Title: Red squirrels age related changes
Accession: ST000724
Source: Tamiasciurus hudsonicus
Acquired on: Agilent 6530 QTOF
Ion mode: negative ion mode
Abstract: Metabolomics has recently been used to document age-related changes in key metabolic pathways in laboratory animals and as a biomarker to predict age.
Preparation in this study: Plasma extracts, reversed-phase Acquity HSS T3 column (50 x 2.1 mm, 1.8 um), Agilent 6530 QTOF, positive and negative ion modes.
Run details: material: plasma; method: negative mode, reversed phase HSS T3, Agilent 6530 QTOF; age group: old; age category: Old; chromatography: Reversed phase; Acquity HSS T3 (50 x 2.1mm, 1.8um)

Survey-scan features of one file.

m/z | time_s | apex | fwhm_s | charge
921.731 | 1375 | 6.0e3 | 4 | 1
736.454 | 1375 | 4.5e3 | 5 | 1
701.472 | 1375 | 4.2e3 | 6 | -
437.330 | 1375 | 4.1e3 | 4 | -
870.556 | 1375 | 1.1e4 | 4 | 1
293.247 | 1375 | 3.7e3 | 5 | -
403.165 | 1375 | 3.3e3 | 5 | -
889.556 | 1375 | 2.4e3 | 10 | -
919.715 | 1375 | 2.4e3 | 3 | -
384.161 | 1375 | 2.0e3 | 5 | -
920.582 | 1376 | 8.1e3 | 5 | 1
948.574 | 1376 | 6.6e3 | 4 | 1
892.574 | 1376 | 5.6e3 | 6 | 1
896.572 | 1376 | 4.0e3 | 5 | -
910.557 | 1376 | 2.4e3 | 14 | 1
966.555 | 1376 | 2.0e3 | 3 | -
909.566 | 1376 | 1.9e3 | 18 | -
734.461 | 1376 | 9.3e3 | 3 | 1
664.434 | 1376 | 4.9e3 | 2 | -
820.521 | 1376 | 2.5e3 | 5 | 1
829.511 | 1377 | 5.0e3 | 15 | -
597.368 | 1377 | 4.9e3 | 5 | -
710.481 | 1377 | 2.4e3 | 6 | -
800.498 | 1377 | 2.2e3 | 6 | 1
773.511 | 1377 | 1.9e3 | 7 | -
702.447 | 1377 | 1.7e3 | 4 | -
810.493 | 1378 | 6.3e3 | 10 | -
321.218 | 1378 | 5.8e3 | 7 | -
595.349 | 1378 | 5.0e3 | 4 | -
945.737 | 1378 | 4.5e3 | 4 | 1
863.555 | 1378 | 4.3e3 | 5 | -
417.223 | 1378 | 4.3e3 | 4 | -
471.347 | 1378 | 4.2e3 | 5 | -
770.493 | 1378 | 3.9e3 | 11 | -
613.519 | 1378 | 3.7e3 | 4 | -
461.319 | 1378 | 3.6e3 | 4 | -
940.678 | 1378 | 3.6e3 | 4 | 1
844.631 | 1378 | 3.3e3 | 3 | -
411.346 | 1378 | 3.2e3 | 4 | -
688.462 | 1378 | 3.1e3 | 2 | -
